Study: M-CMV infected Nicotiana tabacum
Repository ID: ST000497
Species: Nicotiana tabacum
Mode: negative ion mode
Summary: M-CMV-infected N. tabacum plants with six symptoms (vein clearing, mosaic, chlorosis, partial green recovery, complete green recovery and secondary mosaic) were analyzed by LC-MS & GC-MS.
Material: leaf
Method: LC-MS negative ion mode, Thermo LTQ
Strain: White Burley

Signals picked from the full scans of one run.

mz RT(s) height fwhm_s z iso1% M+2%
721.7 345 5.7e3 3 - - -
677.5 345 1.1e4 2 1 27 -
651.6 345 8.6e3 2 - - -
703.5 345 7.1e3 2 1 36 -
768.5 345 6.9e3 2 - - -
593.7 345 5.8e3 2 - - -
416.5 345 5.2e3 3 - - -
663.9 345 9.8e3 3 - - -
854.3 345 5.2e3 17 - - -
452.4 346 2.6e4 2 1 26 6
594.1 346 1.2e4 2 - - -
352.6 346 7.4e3 3 - - -
580.2 346 7.4e3 2 1 37 -
857.7 347 3.6e4 2 - - -
599.3 347 1.3e4 3 1 53 -
829.6 347 6.4e3 15 - - -
283.4 347 1.7e6 2 1 18 2
567.0 347 4.7e4 2 1 32 -
641.1 347 3.5e4 2 1 47 11
629.1 347 1.1e4 2 - - -
667.1 348 5.4e3 5 - - -
448.6 348 5.2e3 36 - - -
814.4 348 5.2e3 4 - - -
843.4 348 1.1e4 9 - - -
479.5 348 5.6e3 7 1 31 -
90.3 348 5.3e3 5 - - -
227.3 349 3.5e4 2 1 14 -
301.0 349 2.0e4 1 1 24 -
653.5 349 1.3e4 3 1 45 -
659.1 349 1.3e4 2 - - -
311.4 349 5.9e3 4 1 25 -
762.8 349 5.3e3 16 - - -
811.6 349 4.9e3 4 - - -
846.3 350 2.2e4 23 - - -
789.6 350 2.0e4 11 1 76 -
845.4 350 1.9e4 25 - - -
875.7 350 1.2e4 5 1 68 -
804.5 350 9.5e3 3 - - -
374.5 350 6.8e3 6 - - -
697.7 350 5.4e3 19 - - -
858.2 350 7.8e4 17 - - -
703.5 350 1.5e4 4 1 29 -
432.5 350 1.2e4 4 1 43 -
869.4 350 1.1e4 24 - - -
641.4 350 6.4e3 3 - - -
801.9 350 6.3e3 3 - - -
418.5 350 5.3e3 21 - - -
283.4 351 9.6e5 3 1 21 -
400.9 351 7.7e5 3 1 21 -
357.0 351 6.3e5 3 1 20 5
715.2 351 2.9e5 2 1 38 -
400.2 351 1.5e5 4 - - -
356.4 351 1.5e5 3 - - -
716.2 351 1.3e5 3 - - -
403.4 351 5.6e4 31 - - -
750.6 351 5.2e4 3 1 46 23
375.1 351 2.7e4 3 1 20 14
742.6 351 2.1e4 3 1 48 -
774.7 351 1.1e4 17 1 67 -
689.2 351 1.1e4 4 1 59 -
803.4 351 8.5e3 2 - - -
123.0 351 8.0e3 5 - - -
726.0 351 7.3e3 3 - - -
802.5 351 6.8e3 4 - - -
776.6 351 6.0e3 8 1 57 -
122.3 351 4.8e3 5 - - -
90.9 351 3.8e5 3 1 4 -
134.9 351 2.6e5 3 1 4 3
860.2 351 4.0e4 21 - - -
714.4 351 2.9e4 3 - - -
874.7 351 1.6e4 18 - - -
726.7 351 1.5e4 3 1 36 16
806.3 351 1.1e4 20 - - -
167.0 351 9.6e3 4 - - -
672.4 351 7.6e3 4 - - -
701.7 351 7.6e3 2 - - -
802.9 351 7.4e3 4 - - -
419.5 351 6.0e3 7 - - -
702.9 352 1.2e4 5 - - -
847.4 352 1.1e4 8 - - -
671.5 352 9.5e3 4 - - -
355.3 352 8.4e3 4 - - -
689.5 352 7.4e3 2 - - -
917.0 352 5.4e3 5 1 72 -
814.3 352 5.0e3 12 - - -
670.8 352 6.8e3 7 - - -
731.7 353 6.3e3 18 - - -
745.4 353 1.5e5 6 1 39 -
805.2 353 2.6e4 18 - - -
513.3 353 1.8e4 5 1 30 -
842.2 353 1.4e4 20 - - -
773.7 353 9.7e3 34 - - -
828.4 353 7.6e3 16 - - -
862.2 353 6.5e3 14 - - -
844.4 353 2.9e4 21 - - -
883.6 353 2.4e4 2 - - -
659.2 354 4.7e3 4 - - -
857.0 354 9.1e3 3 - - -
770.6 354 8.9e3 2 1 48 -
397.2 354 6.8e3 6 - - -
